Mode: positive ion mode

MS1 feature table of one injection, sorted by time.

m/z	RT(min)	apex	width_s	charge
605.566	16.95	6.2e1	6	-
617.560	16.95	5.4e1	10	-
551.518	16.95	5.2e1	5	-
525.507	16.95	4.8e1	9	-
657.590	16.95	3.5e1	4	-
579.386	16.95	2.5e1	5	-
538.517	16.96	7.0e1	4	-
647.620	16.96	5.5e1	7	-
642.586	16.96	5.4e1	13	-
498.491	16.96	3.0e1	4	-
478.433	16.96	2.0e1	5	-
906.806	16.96	1.5e1	5	-
593.562	16.96	6.0e1	4	-
670.609	16.96	4.8e1	12	-
553.541	16.96	4.7e1	8	-
677.640	16.96	4.6e1	2	-
510.497	16.96	4.5e1	6	-
546.483	16.96	4.1e1	9	-
561.500	16.96	3.6e1	4	-
802.746	16.96	2.3e1	5	-
754.715	16.96	1.8e1	10	-
638.647	16.97	7.3e1	6	-
591.552	16.97	5.1e1	3	-
565.537	16.97	4.3e1	3	-
718.694	16.97	3.4e1	6	-
558.499	16.97	3.0e1	5	-
716.697	16.97	2.9e1	2	-
685.635	16.97	2.8e1	6	-
693.673	16.97	2.4e1	4	-
666.796	16.97	1.7e1	6	-
554.545	16.98	7.6e1	7	-
616.568	16.98	6.8e1	7	-
498.888	16.98	4.2e1	4	-
665.674	16.98	3.6e1	5	-
838.813	16.98	2.2e1	3	-
468.442	16.98	1.8e1	5	-
679.555	16.98	1.3e1	3	-
186.149	16.98	1.3e1	3	-
170.094	16.98	1.3e1	4	-
644.589	16.99	6.4e1	5	-
623.613	16.99	5.3e1	5	-
575.530	16.99	3.2e1	3	-
732.727	16.99	2.9e1	3	-
611.490	16.99	2.7e1	4	-
278.204	17.00	5.7e1	3	-
103.954	17.00	2.6e1	27	-
544.469	17.00	2.1e1	5	-
707.151	17.01	7.5e1	3	-
702.182	17.01	3.1e1	3	-
248.156	17.01	2.4e1	3	-
391.287	17.01	2.3e1	3	-
170.151	17.01	2.2e1	4	-
431.318	17.01	2.8e1	3	-
595.449	17.01	1.6e1	3	-
342.047	17.02	7.9e1	3	-
254.246	17.02	6.7e1	4	-
392.305	17.02	6.3e1	4	-
282.273	17.02	6.0e1	4	-
605.897	17.02	2.2e1	5	-
685.428	17.03	6.2e1	7	1
193.156	17.03	4.6e1	5	-
657.584	17.03	4.5e1	5	-
175.147	17.03	3.8e1	3	-
641.550	17.03	3.3e1	4	-
375.304	17.03	3.0e1	3	-
702.854	17.04	3.5e1	5	-
621.594	17.07	6.4e1	5	-
656.601	17.07	6.4e1	5	-
617.567	17.07	6.0e1	6	-
770.826	17.07	3.7e1	12	-
531.366	17.07	3.1e1	3	-
612.643	17.07	2.9e1	5	-
717.685	17.07	2.8e1	5	-
719.682	17.07	2.4e1	4	-
553.535	17.07	5.6e1	4	-
633.595	17.07	5.6e1	4	-
532.467	17.07	5.1e1	4	-
537.505	17.07	5.1e1	8	-
661.628	17.07	5.1e1	7	-
706.708	17.07	4.9e1	4	-
627.534	17.07	4.7e1	4	-
411.331	17.07	3.5e1	4	-
838.807	17.07	3.1e1	7	-
528.525	17.07	2.7e1	7	-
186.146	17.07	2.3e1	5	-
877.819	17.07	1.4e1	4	-
512.510	17.08	6.4e1	5	-
583.585	17.08	5.0e1	7	-
722.729	17.08	4.0e1	4	-
685.635	17.08	4.0e1	3	-
671.607	17.08	3.9e1	13	-
441.305	17.08	3.5e1	5	-
559.472	17.08	3.0e1	3	-
504.442	17.08	2.6e1	9	-
452.406	17.08	2.4e1	5	-
466.434	17.08	2.4e1	5	-
526.510	17.09	7.7e1	3	-
663.642	17.09	7.2e1	11	-
510.489	17.09	6.2e1	31	-
572.502	17.09	5.2e1	5	-
496.471	17.09	5.0e1	3	-
716.675	17.09	4.8e1	5	-
720.717	17.09	4.5e1	7	-
573.507	17.09	3.7e1	4	-
480.437	17.09	3.0e1	6	-
605.882	17.09	2.1e1	3	-
143.067	17.09	1.8e1	7	-
621.602	17.10	7.7e1	3	-
649.630	17.10	7.7e1	8	-
686.645	17.10	6.6e1	12	-
704.676	17.10	5.8e1	9	-
575.516	17.10	5.6e1	7	-
570.585	17.10	4.8e1	5	-
498.489	17.10	4.7e1	24	-
657.608	17.10	4.5e1	4	-
585.498	17.10	3.7e1	4	-
535.482	17.10	3.7e1	6	-
407.317	17.10	2.0e1	4	-
633.582	17.11	7.6e1	4	-
115.082	17.11	6.4e1	3	-
534.495	17.11	6.0e1	2	-
700.647	17.11	5.6e1	5	-
520.482	17.11	4.8e1	7	-
679.668	17.11	3.7e1	5	-
509.469	17.11	3.5e1	22	-
511.495	17.11	3.4e1	8	-
726.667	17.11	3.2e1	5	-
243.937	17.11	1.8e1	7	-
614.535	17.12	6.7e1	8	-
600.534	17.12	6.4e1	6	-
734.753	17.12	4.8e1	5	-
587.509	17.12	4.7e1	21	-
393.294	17.12	4.6e1	5	-
732.709	17.12	4.5e1	3	-
547.480	17.12	4.2e1	9	-
357.251	17.12	2.1e1	4	-
577.538	17.12	5.9e1	7	-
712.662	17.12	4.8e1	9	-
146.977	17.12	4.2e1	6	-
500.503	17.12	3.4e1	5	-
543.462	17.12	3.4e1	5	-
707.698	17.12	3.3e1	9	-
518.446	17.12	3.1e1	8	-
703.541	17.12	2.5e1	3	-
1006.703	17.12	2.2e1	5	-
623.604	17.13	7.0e1	3	-
401.934	17.13	3.6e1	9	-
699.645	17.13	3.2e1	5	-
466.424	17.13	2.3e1	6	-
688.651	17.14	7.1e1	7	-
642.572	17.14	6.9e1	15	-
584.594	17.14	5.5e1	5	-
535.492	17.14	5.3e1	9	-
641.570	17.14	5.0e1	5	-
525.505	17.14	4.1e1	8	-
521.471	17.14	3.9e1	15	-
653.657	17.14	3.7e1	7	-
304.965	17.14	1.4e1	6	-
614.557	17.15	7.2e1	4	-
647.608	17.15	7.0e1	17	-
603.544	17.15	6.9e1	16	-
682.626	17.15	5.1e1	9	-
542.534	17.15	4.7e1	5	-
572.510	17.15	4.7e1	5	-
506.458	17.15	4.4e1	10	-
355.275	17.15	3.1e1	4	-
470.459	17.15	2.5e1	4	-
741.853	17.15	2.5e1	6	-
495.451	17.15	2.1e1	5	-
565.537	17.16	7.2e1	11	-
512.503	17.16	6.9e1	27	-
115.084	17.16	5.9e1	9	-
615.541	17.16	5.4e1	3	-
539.519	17.16	5.1e1	8	-
573.489	17.16	4.7e1	9	-
520.466	17.16	4.6e1	5	-
529.424	17.16	2.7e1	3	-
673.879	17.16	2.6e1	5	-
938.740	17.16	2.2e1	3	-
107.966	17.16	2.2e1	8	-
637.618	17.17	7.9e1	11	-
651.641	17.17	6.9e1	8	-
645.585	17.17	6.2e1	4	-
734.767	17.17	5.8e1	11	-
586.520	17.17	5.7e1	12	-
482.454	17.17	4.2e1	16	-
497.468	17.17	3.5e1	6	-
721.619	17.17	3.3e1	2	-
129.984	17.17	3.0e1	9	-
651.842	17.17	2.0e1	3	-
491.416	17.17	1.9e1	4	-
664.648	17.18	7.8e1	3	-
692.679	17.18	7.5e1	10	-
567.550	17.18	6.9e1	15	-
643.583	17.18	5.3e1	4	-
657.592	17.18	4.9e1	5	-
406.324	17.18	4.9e1	15	-
738.671	17.18	3.1e1	3	-
505.443	17.18	2.4e1	7	-
327.240	17.18	1.6e1	5	-
473.347	17.18	1.4e1	4	-
522.488	17.18	7.2e1	22	-
642.585	17.18	7.0e1	10	-
637.631	17.18	6.5e1	9	-
508.472	17.18	5.7e1	14	-
716.683	17.18	4.8e1	8	-
671.590	17.18	4.6e1	4	-
683.600	17.18	3.7e1	6	-
537.903	17.18	3.1e1	3	-
103.952	17.18	2.2e1	15	-
553.541	17.19	6.0e1	15	-
572.493	17.19	5.2e1	6	-
703.676	17.19	4.3e1	5	-
575.405	17.19	3.8e1	6	-
597.483	17.19	2.5e1	4	-
414.263	17.19	2.4e1	11	-
583.870	17.19	2.0e1	6	-
826.777	17.19	2.0e1	6	-
752.678	17.19	1.8e1	5	-
702.852	17.20	6.4e1	5	-
601.524	17.20	6.0e1	18	-
566.877	17.21	7.0e1	22	-
570.584	17.21	4.6e1	7	-
507.451	17.21	2.6e1	7	-
546.493	17.22	6.4e1	6	-
645.595	17.22	6.0e1	13	-
702.668	17.22	5.9e1	16	-
673.612	17.22	5.7e1	3	-
570.578	17.22	4.8e1	6	-
528.535	17.22	3.8e1	3	-
146.980	17.22	3.6e1	8	-
599.506	17.22	3.4e1	4	-
519.460	17.22	2.9e1	4	-
628.576	17.23	7.0e1	3	-
714.670	17.23	5.0e1	22	-
838.808	17.23	4.7e1	3	-
487.358	17.23	4.7e1	12	-
721.722	17.23	2.9e1	5	-
938.741	17.23	2.3e1	2	-
783.731	17.23	1.3e1	5	-
597.592	17.23	6.7e1	5	-
631.570	17.23	6.5e1	6	-
520.475	17.23	5.6e1	9	-
583.582	17.23	5.5e1	6	-
668.596	17.23	4.6e1	5	-
558.491	17.23	4.4e1	9	-
556.572	17.23	4.1e1	2	-
575.401	17.23	3.2e1	4	-
557.450	17.23	2.4e1	7	-
499.492	17.23	1.5e1	6	-
619.583	17.24	7.4e1	4	-
687.645	17.24	5.3e1	10	-
802.762	17.24	4.5e1	9	-
1084.759	17.24	3.7e1	6	-
514.520	17.24	3.6e1	6	-
530.832	17.24	2.3e1	5	-
754.699	17.24	2.2e1	5	-
468.440	17.24	2.1e1	7	-
103.956	17.24	2.0e1	6	-
672.621	17.25	7.6e1	40	-
581.562	17.25	7.6e1	6	-
698.645	17.25	5.7e1	17	-
643.574	17.25	5.5e1	19	-
628.561	17.26	7.0e1	6	-
611.599	17.26	6.2e1	8	-
615.552	17.26	5.3e1	3	-
681.482	17.26	5.1e1	7	-
541.547	17.26	3.6e1	5	-
537.893	17.26	3.2e1	6	-
527.535	17.26	2.8e1	4	-
480.438	17.26	2.7e1	5	-
747.511	17.27	7.5e1	6	1
551.516	17.27	6.5e1	7	-
753.417	17.27	5.9e1	5	1
443.322	17.27	5.0e1	9	-
777.514	17.27	5.0e1	4	-
688.424	17.27	4.3e1	5	-
722.511	17.27	3.9e1	4	-
657.587	17.28	4.9e1	6	-
732.482	17.28	2.4e1	4	-
661.623	17.29	6.4e1	16	-
706.696	17.29	5.6e1	6	-
401.937	17.29	3.0e1	6	-
484.480	17.29	2.8e1	3	-
736.519	17.29	7.2e1	4	1
1083.764	17.29	5.1e1	6	-
732.709	17.29	4.9e1	9	-
525.517	17.29	4.8e1	3	-
720.715	17.29	4.7e1	5	-
744.704	17.29	4.3e1	6	-
518.460	17.29	3.8e1	11	-
511.487	17.29	3.5e1	6	-
703.668	17.29	3.5e1	5	-
705.661	17.29	3.2e1	5	-
673.900	17.29	2.2e1	4	-
767.717	17.29	1.9e1	6	-
565.530	17.30	6.8e1	12	-
563.522	17.30	6.3e1	10	-
726.671	17.30	3.7e1	6	-
544.471	17.30	3.6e1	12	-
490.432	17.30	2.1e1	3	-
479.430	17.30	1.9e1	3	-
776.765	17.30	1.9e1	6	-
649.628	17.31	7.8e1	25	-
526.513	17.31	7.4e1	4	-
686.637	17.31	6.5e1	8	-
567.556	17.31	5.9e1	3	-
670.606	17.31	5.3e1	5	-
572.503	17.31	4.6e1	6	-
339.337	17.31	3.5e1	6	-
589.529	17.32	6.4e1	14	-
537.504	17.32	5.4e1	7	-
546.482	17.32	5.1e1	8	-
447.892	17.32	2.8e1	26	-
504.447	17.32	2.6e1	5	-
519.459	17.32	2.2e1	6	-
782.720	17.32	2.2e1	4	-
136.017	17.32	1.5e1	5	-
625.606	17.33	6.0e1	4	-
586.515	17.33	5.4e1	5	-
496.479	17.33	4.9e1	5	-
712.650	17.33	4.1e1	11	-
627.537	17.33	3.9e1	3	-
682.600	17.33	3.9e1	4	-
690.675	17.34	7.6e1	7	1
422.330	17.34	6.8e1	14	-
684.626	17.34	6.6e1	24	-
541.538	17.34	3.9e1	3	-
516.443	17.34	3.0e1	6	-
670.616	17.34	6.3e1	7	-
514.512	17.34	4.1e1	4	-
906.811	17.34	3.2e1	7	-
499.497	17.34	2.1e1	4	-
1006.728	17.34	1.7e1	4	-
631.578	17.35	7.6e1	23	-
577.539	17.35	7.5e1	11	-
701.631	17.35	4.9e1	6	-
720.714	17.35	4.1e1	6	-
693.700	17.35	4.0e1	5	-
531.370	17.35	3.6e1	3	-
729.696	17.35	3.4e1	5	-
521.467	17.35	3.4e1	4	-
906.829	17.35	3.3e1	6	-
731.698	17.35	3.3e1	3	-
515.879	17.35	1.7e1	3	-
651.648	17.36	5.5e1	4	-
613.541	17.36	5.2e1	5	-
669.606	17.36	4.5e1	10	-
528.538	17.36	3.6e1	4	-
697.637	17.36	3.4e1	3	-
677.662	17.37	5.5e1	23	-
675.638	17.37	4.8e1	5	-
694.684	17.37	4.5e1	5	-
494.459	17.37	4.3e1	7	-
752.684	17.37	3.7e1	9	-
605.885	17.37	3.5e1	20	-
673.882	17.37	3.2e1	4	-
504.434	17.37	3.0e1	5	-
628.571	17.38	6.8e1	6	-
597.599	17.38	6.7e1	5	-
700.638	17.38	6.2e1	3	-
469.914	17.38	4.7e1	13	-
734.774	17.38	4.6e1	9	-
485.473	17.38	1.5e1	5	-
690.665	17.39	7.7e1	6	-
688.653	17.39	7.4e1	8	-
635.617	17.39	7.3e1	5	-
680.674	17.39	6.9e1	5	-
553.532	17.39	6.3e1	7	-
561.500	17.39	5.7e1	14	-
716.684	17.39	5.7e1	8	-
406.328	17.39	4.3e1	13	-
558.497	17.39	3.9e1	6	-
530.460	17.39	2.6e1	5	-
431.910	17.39	1.8e1	4	-
385.288	17.39	1.6e1	4	-
567.553	17.40	7.7e1	5	-
672.631	17.40	7.0e1	10	-
659.606	17.40	6.1e1	16	-
546.489	17.40	5.9e1	13	-
583.584	17.40	5.2e1	8	-
547.481	17.40	5.1e1	11	-
718.700	17.40	4.8e1	7	-
401.929	17.40	4.1e1	4	-
559.486	17.40	3.8e1	3	-
684.182	17.40	3.7e1	8	-
699.203	17.40	2.1e1	5	-
802.770	17.40	4.0e1	7	-
685.185	17.40	2.7e1	4	-
586.518	17.41	6.1e1	7	-
634.863	17.41	5.9e1	15	-
657.599	17.41	5.1e1	7	-
482.447	17.41	4.9e1	8	-
555.549	17.41	4.3e1	9	-
525.500	17.41	4.3e1	7	-
541.541	17.41	3.7e1	4	-
143.064	17.41	2.9e1	7	-
517.425	17.41	2.2e1	4	-
522.495	17.42	7.3e1	11	-
352.352	17.42	7.1e1	3	-
